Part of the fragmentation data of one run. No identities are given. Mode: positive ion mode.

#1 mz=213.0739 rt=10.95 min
msms = {83.083: 11, 84.959: 44, 89.059: 7, 90.903: 11, 95.002: 9, 102.972: 18, 115.053: 6, 125.986: 18, 133.084: 7, 143.999: 17, 148.911: 6, 149.936: 5, 151.098: 7, 157.991: 8, 162.004: 39, 169.935: 20, 170.977: 11, 173.930: 10, 173.984: 8, 177.104: 7, 182.918: 8, 186.899: 8, 188.927: 10, 189.994: 9, 195.122: 24, 196.126: 9, 203.937: 18, 213.076: 100}

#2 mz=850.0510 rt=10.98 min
msms = {154.997: 5, 185.947: 2, 233.981: 2, 236.957: 2, 245.936: 11, 246.924: 3, 247.934: 4, 431.955: 3, 443.156: 2, 451.952: 3, 543.963: 2, 563.973: 3, 583.973: 2, 655.960: 2, 675.984: 10, 676.985: 3, 808.001: 100, 809.009: 14, 850.052: 11}

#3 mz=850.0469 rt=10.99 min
msms = {182.972: 2, 185.950: 6, 214.974: 2, 218.967: 2, 243.934: 3, 245.937: 7, 246.925: 3, 248.916: 5, 317.946: 2, 329.979: 2, 367.002: 2, 429.956: 2, 451.950: 2, 543.959: 7, 563.967: 2, 655.971: 2, 675.978: 11, 685.720: 2, 693.986: 3, 695.986: 3, 706.862: 2, 807.999: 100, 809.002: 14, 809.804: 2, 810.004: 2, 850.044: 13}

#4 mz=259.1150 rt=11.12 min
msms = {101.061: 4, 129.869: 3, 132.961: 3, 133.922: 3, 163.973: 3, 174.065: 2, 175.002: 2, 184.995: 4, 196.976: 2, 211.089: 3, 213.081: 7, 234.983: 3, 236.000: 3, 251.081: 2, 252.849: 3, 253.889: 3, 257.251: 3, 259.116: 100}

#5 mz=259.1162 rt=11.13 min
msms = {86.067: 2, 98.069: 2, 99.038: 2, 120.979: 2, 129.054: 2, 165.018: 2, 172.095: 2, 183.178: 2, 184.991: 2, 205.924: 2, 208.879: 2, 213.070: 2, 214.982: 3, 217.012: 3, 222.926: 2, 231.257: 2, 231.903: 1, 232.142: 2, 237.948: 2, 241.851: 3, 243.896: 1, 246.774: 2, 253.870: 1, 253.895: 1, 257.096: 2, 259.117: 100}

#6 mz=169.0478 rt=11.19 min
msms = {81.067: 15, 89.060: 45, 102.931: 10, 114.969: 12, 120.976: 10, 122.957: 7, 141.995: 5, 145.016: 8, 146.981: 27, 150.894: 12, 151.073: 12, 151.099: 40, 151.986: 7, 152.110: 16, 159.970: 14, 169.051: 100}

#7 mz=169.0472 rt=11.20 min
msms = {89.058: 21, 125.031: 10, 130.009: 6, 131.973: 14, 132.957: 8, 133.128: 9, 138.985: 5, 141.027: 9, 151.097: 25, 153.874: 10, 169.047: 100}

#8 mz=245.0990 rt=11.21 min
msms = {84.960: 5, 122.090: 5, 134.958: 6, 140.906: 4, 155.987: 6, 191.100: 5, 226.215: 7, 228.926: 5, 229.148: 3, 245.099: 100}

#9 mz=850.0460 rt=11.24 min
msms = {155.984: 3, 173.993: 3, 175.988: 5, 183.953: 2, 185.951: 2, 210.916: 3, 212.920: 4, 222.016: 2, 234.961: 3, 245.938: 21, 246.922: 7, 265.018: 2, 297.933: 3, 299.928: 6, 304.922: 3, 319.934: 3, 337.952: 4, 338.766: 2, 338.919: 2, 349.191: 2, 359.968: 2, 459.784: 2, 563.970: 5, 675.981: 9, 693.992: 3, 807.999: 100, 808.999: 30, 850.046: 20}

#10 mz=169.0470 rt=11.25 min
msms = {89.058: 7, 99.047: 8, 111.967: 8, 127.078: 7, 131.970: 6, 145.985: 9, 149.947: 7, 149.981: 7, 151.097: 66, 152.095: 6, 157.040: 7, 169.047: 100}

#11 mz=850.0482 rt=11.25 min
msms = {153.011: 3, 154.996: 2, 185.954: 4, 210.926: 3, 232.924: 3, 236.960: 4, 243.940: 4, 245.938: 16, 246.925: 5, 248.916: 4, 272.918: 3, 299.925: 6, 317.936: 4, 339.943: 6, 429.957: 2, 451.957: 6, 523.955: 3, 543.959: 4, 563.964: 5, 675.982: 12, 693.997: 7, 695.974: 3, 807.892: 3, 807.918: 3, 808.001: 100, 808.463: 3, 809.002: 14, 850.049: 15}

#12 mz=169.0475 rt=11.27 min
msms = {89.060: 31, 107.085: 8, 112.991: 6, 114.974: 15, 128.954: 14, 144.960: 11, 146.982: 10, 151.100: 59, 169.048: 100}

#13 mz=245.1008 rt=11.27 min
msms = {114.971: 4, 115.999: 5, 116.959: 5, 124.084: 6, 131.950: 4, 135.948: 6, 186.988: 8, 200.140: 6, 205.015: 7, 222.909: 8, 223.127: 8, 226.180: 5, 226.895: 7, 235.014: 4, 245.099: 100}

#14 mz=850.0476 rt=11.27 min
msms = {175.991: 5, 212.839: 3, 212.917: 3, 228.928: 2, 230.933: 3, 234.963: 3, 243.944: 3, 245.937: 11, 246.920: 4, 247.934: 3, 249.903: 3, 299.927: 3, 319.939: 3, 349.962: 3, 465.314: 3, 523.947: 3, 543.966: 2, 561.500: 3, 563.963: 3, 655.964: 3, 656.972: 3, 675.981: 16, 694.004: 4, 695.987: 3, 808.002: 100, 808.999: 19, 810.009: 3, 850.048: 8}

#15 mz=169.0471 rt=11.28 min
msms = {80.047: 23, 89.059: 17, 90.061: 21, 126.972: 15, 144.981: 41, 146.957: 14, 150.984: 26, 151.099: 100, 153.086: 19, 169.049: 89}

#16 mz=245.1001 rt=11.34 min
msms = {137.999: 6, 168.984: 7, 173.998: 7, 180.114: 11, 188.070: 7, 206.126: 18, 219.878: 3, 221.901: 4, 226.180: 7, 226.218: 6, 245.099: 100}

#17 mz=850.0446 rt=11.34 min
msms = {125.029: 3, 155.001: 4, 175.981: 3, 212.917: 4, 245.939: 7, 246.929: 3, 254.971: 4, 279.206: 4, 312.199: 3, 319.931: 4, 337.944: 3, 360.935: 3, 442.015: 3, 451.960: 3, 500.951: 3, 543.959: 5, 551.997: 3, 563.962: 6, 635.968: 3, 655.977: 6, 675.977: 6, 788.986: 4, 807.896: 8, 808.001: 100, 809.008: 14, 810.012: 5, 811.210: 2, 850.045: 17}

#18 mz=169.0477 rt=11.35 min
msms = {89.060: 25, 130.007: 6, 151.099: 39, 152.104: 6, 154.956: 7, 169.046: 100}

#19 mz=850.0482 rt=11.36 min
msms = {185.950: 4, 212.913: 2, 228.907: 2, 243.940: 4, 245.935: 6, 246.927: 3, 319.938: 4, 543.965: 5, 561.958: 2, 563.957: 3, 675.983: 11, 676.990: 2, 693.992: 5, 695.987: 3, 808.001: 100, 809.007: 21, 810.017: 3, 850.045: 18}

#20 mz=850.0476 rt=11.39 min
msms = {133.973: 2, 164.958: 3, 173.993: 5, 175.982: 3, 212.915: 5, 213.135: 2, 234.965: 3, 245.939: 14, 246.920: 5, 247.930: 4, 248.916: 2, 254.971: 3, 266.922: 3, 297.931: 2, 299.928: 6, 319.931: 3, 339.026: 2, 339.926: 2, 543.969: 3, 563.968: 5, 564.966: 2, 583.972: 4, 675.985: 15, 695.982: 4, 807.915: 3, 808.001: 100, 808.997: 10, 850.045: 15}

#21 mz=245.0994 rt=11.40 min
msms = {109.104: 8, 163.906: 3, 173.999: 5, 194.984: 7, 214.147: 5, 226.213: 6, 229.103: 5, 243.082: 10, 245.101: 100}

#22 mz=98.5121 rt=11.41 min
msms = {77.998: 9, 86.007: 4, 87.003: 54, 88.025: 5, 90.945: 7, 95.012: 4, 96.009: 100, 97.009: 3}

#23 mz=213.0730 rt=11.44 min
msms = {85.024: 2, 86.097: 3, 89.058: 9, 149.939: 4, 151.038: 4, 152.096: 4, 155.970: 2, 168.927: 2, 173.916: 2, 177.002: 3, 195.126: 14, 196.124: 2, 197.062: 1, 207.058: 3, 210.182: 2, 213.075: 100}

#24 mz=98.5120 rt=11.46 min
msms = {87.005: 47, 90.946: 9, 96.008: 100}

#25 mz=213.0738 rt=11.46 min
msms = {89.062: 10, 93.064: 3, 108.082: 4, 149.938: 4, 154.122: 3, 167.952: 4, 172.957: 3, 176.005: 4, 182.928: 5, 186.102: 5, 195.126: 12, 213.074: 100}

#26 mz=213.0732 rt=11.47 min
msms = {80.007: 5, 88.045: 7, 89.058: 13, 89.908: 5, 93.067: 6, 95.086: 6, 111.095: 9, 127.895: 5, 131.935: 5, 133.083: 10, 149.101: 5, 149.940: 5, 167.947: 2, 177.115: 7, 195.118: 2, 196.132: 3, 213.071: 100}

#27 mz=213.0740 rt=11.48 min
msms = {83.043: 2, 123.078: 2, 129.036: 3, 131.927: 2, 151.093: 2, 161.132: 3, 162.910: 3, 167.917: 3, 169.055: 2, 177.108: 3, 179.000: 2, 183.093: 4, 184.084: 5, 190.969: 3, 191.021: 2, 195.095: 4, 195.126: 16, 213.073: 100}

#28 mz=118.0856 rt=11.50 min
msms = {100.109: 11, 114.998: 13, 118.087: 100}

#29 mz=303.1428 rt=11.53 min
msms = {144.070: 9, 145.088: 8, 149.060: 10, 153.153: 6, 159.868: 10, 180.921: 9, 199.174: 17, 201.093: 11, 241.230: 9, 301.087: 9, 301.132: 100, 303.144: 71}

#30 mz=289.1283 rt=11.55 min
msms = {137.135: 6, 163.148: 9, 183.181: 8, 191.969: 6, 202.106: 5, 227.196: 22, 255.160: 10, 260.042: 8, 287.111: 8, 287.143: 14, 289.127: 100}

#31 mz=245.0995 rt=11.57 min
msms = {86.106: 8, 146.999: 7, 147.118: 8, 150.136: 7, 157.088: 4, 163.147: 8, 184.204: 7, 184.907: 8, 199.186: 8, 203.110: 7, 209.890: 10, 226.175: 7, 227.148: 8, 228.222: 12, 231.073: 7, 245.101: 100}

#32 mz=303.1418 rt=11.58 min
msms = {113.057: 6, 129.067: 7, 137.128: 13, 149.124: 10, 177.166: 15, 195.125: 8, 205.015: 8, 219.178: 17, 255.908: 11, 257.098: 12, 260.058: 13, 268.195: 13, 301.130: 44, 303.139: 100}

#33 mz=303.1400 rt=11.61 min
msms = {81.033: 7, 163.150: 9, 173.076: 14, 209.189: 6, 227.015: 12, 227.060: 10, 252.893: 8, 256.090: 11, 258.280: 10, 279.899: 10, 301.090: 4, 301.136: 43, 303.139: 100}

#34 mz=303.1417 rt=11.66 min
msms = {85.941: 10, 87.047: 14, 95.086: 12, 105.071: 12, 151.115: 5, 161.927: 10, 201.914: 12, 225.150: 9, 239.238: 17, 278.896: 10, 301.135: 12, 303.144: 100}

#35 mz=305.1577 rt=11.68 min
msms = {85.101: 4, 105.070: 8, 150.124: 5, 166.916: 11, 223.165: 8, 270.951: 6, 303.101: 5, 303.143: 100, 303.317: 5, 305.159: 84}

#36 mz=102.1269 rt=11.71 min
msms = {93.057: 16, 102.128: 100}

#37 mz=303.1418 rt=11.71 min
msms = {119.085: 11, 127.040: 14, 132.091: 7, 175.112: 9, 199.164: 7, 226.192: 8, 238.024: 7, 262.798: 11, 274.958: 14, 301.130: 44, 301.209: 12, 301.264: 9, 303.142: 100}

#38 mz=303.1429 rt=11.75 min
msms = {133.102: 9, 145.048: 18, 212.116: 5, 285.281: 8, 301.124: 10, 303.143: 100}

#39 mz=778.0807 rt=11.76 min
msms = {133.014: 5, 145.066: 5, 173.113: 5, 187.104: 4, 206.169: 4, 213.168: 6, 218.036: 4, 237.938: 4, 243.940: 11, 245.229: 4, 340.765: 4, 345.935: 4, 429.980: 4, 449.967: 6, 466.290: 4, 513.241: 5, 543.960: 7, 561.972: 5, 562.942: 4, 578.550: 5, 579.981: 8, 583.859: 5, 693.793: 4, 693.991: 100, 694.990: 14, 695.968: 5, 736.040: 19, 737.044: 7}

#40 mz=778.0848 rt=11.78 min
msms = {143.974: 9, 184.077: 9, 187.171: 6, 225.931: 5, 227.182: 5, 233.980: 9, 243.942: 17, 245.940: 6, 268.101: 6, 271.926: 5, 274.052: 6, 310.308: 6, 315.939: 8, 381.129: 5, 398.350: 5, 409.963: 6, 427.025: 5, 449.974: 5, 521.946: 16, 541.955: 5, 561.964: 15, 579.977: 9, 693.992: 100, 694.993: 15, 735.161: 6, 736.042: 24, 737.040: 6, 776.495: 6}

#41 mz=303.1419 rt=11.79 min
msms = {93.066: 6, 155.058: 4, 185.211: 6, 205.053: 9, 223.210: 8, 229.070: 3, 301.130: 34, 303.142: 100}

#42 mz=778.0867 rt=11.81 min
msms = {117.090: 11, 162.962: 10, 186.089: 5, 225.930: 5, 228.844: 5, 233.172: 7, 233.981: 7, 243.939: 8, 245.937: 14, 246.921: 8, 254.973: 10, 297.932: 8, 305.269: 5, 317.946: 7, 334.178: 5, 337.952: 7, 362.277: 8, 387.999: 6, 389.935: 13, 409.940: 10, 429.964: 8, 470.936: 5, 541.966: 11, 561.972: 13, 693.994: 100, 694.983: 19, 695.995: 12, 736.041: 33}

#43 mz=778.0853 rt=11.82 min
msms = {89.060: 4, 117.094: 5, 130.949: 5, 143.818: 4, 159.125: 5, 175.136: 4, 217.998: 5, 225.943: 5, 231.194: 7, 234.151: 4, 243.941: 8, 244.164: 6, 245.938: 7, 259.239: 4, 267.008: 5, 429.964: 7, 449.957: 7, 469.965: 5, 500.010: 4, 561.956: 7, 561.990: 6, 579.982: 7, 581.968: 7, 603.331: 5, 693.991: 100, 694.984: 13, 736.037: 26, 737.049: 5}

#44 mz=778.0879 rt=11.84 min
msms = {88.077: 5, 100.083: 4, 123.030: 4, 148.084: 5, 154.010: 4, 175.990: 5, 189.946: 4, 212.916: 4, 226.934: 5, 242.275: 4, 243.944: 4, 245.938: 6, 248.917: 4, 265.023: 4, 282.904: 4, 313.940: 4, 317.936: 6, 368.982: 4, 414.339: 4, 449.952: 6, 469.975: 5, 527.746: 5, 541.969: 7, 561.989: 5, 693.990: 100, 694.988: 12, 736.033: 20, 778.088: 11}

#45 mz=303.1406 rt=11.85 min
msms = {95.047: 12, 109.109: 8, 157.097: 7, 238.909: 5, 258.054: 8, 301.127: 50, 303.143: 100}

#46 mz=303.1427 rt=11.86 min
msms = {169.097: 6, 173.122: 5, 217.112: 7, 222.164: 6, 257.098: 6, 261.969: 6, 301.116: 9, 301.221: 8, 303.143: 100}

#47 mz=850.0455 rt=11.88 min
msms = {117.090: 2, 243.943: 3, 245.940: 6, 246.920: 4, 248.919: 2, 299.930: 2, 543.959: 3, 563.963: 2, 675.986: 8, 808.001: 100, 809.002: 16, 810.005: 3, 850.047: 12}

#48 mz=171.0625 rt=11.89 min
msms = {85.101: 8, 109.098: 3, 155.107: 17, 165.997: 4, 171.063: 100}

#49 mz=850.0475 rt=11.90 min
msms = {212.915: 3, 243.938: 2, 245.936: 4, 246.920: 2, 563.966: 2, 655.974: 2, 675.978: 6, 808.000: 100, 809.002: 16, 810.003: 3, 850.047: 11}

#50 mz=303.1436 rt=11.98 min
msms = {106.089: 13, 107.069: 8, 170.098: 9, 175.106: 8, 187.107: 3, 216.074: 10, 231.850: 5, 257.229: 7, 300.365: 6, 300.993: 7, 301.097: 19, 303.140: 100}

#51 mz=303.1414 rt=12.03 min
msms = {85.101: 16, 89.054: 13, 109.101: 11, 121.092: 13, 123.105: 10, 126.011: 10, 128.020: 6, 131.086: 13, 139.108: 19, 169.086: 10, 199.170: 11, 246.121: 15, 251.176: 17, 301.126: 13, 303.139: 100}

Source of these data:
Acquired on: maXis
Run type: blank
Method: RP C18 LC-MS/MS positive, maXis qTOF
Title: AMG 500 antibiotics 09222016
MassIVE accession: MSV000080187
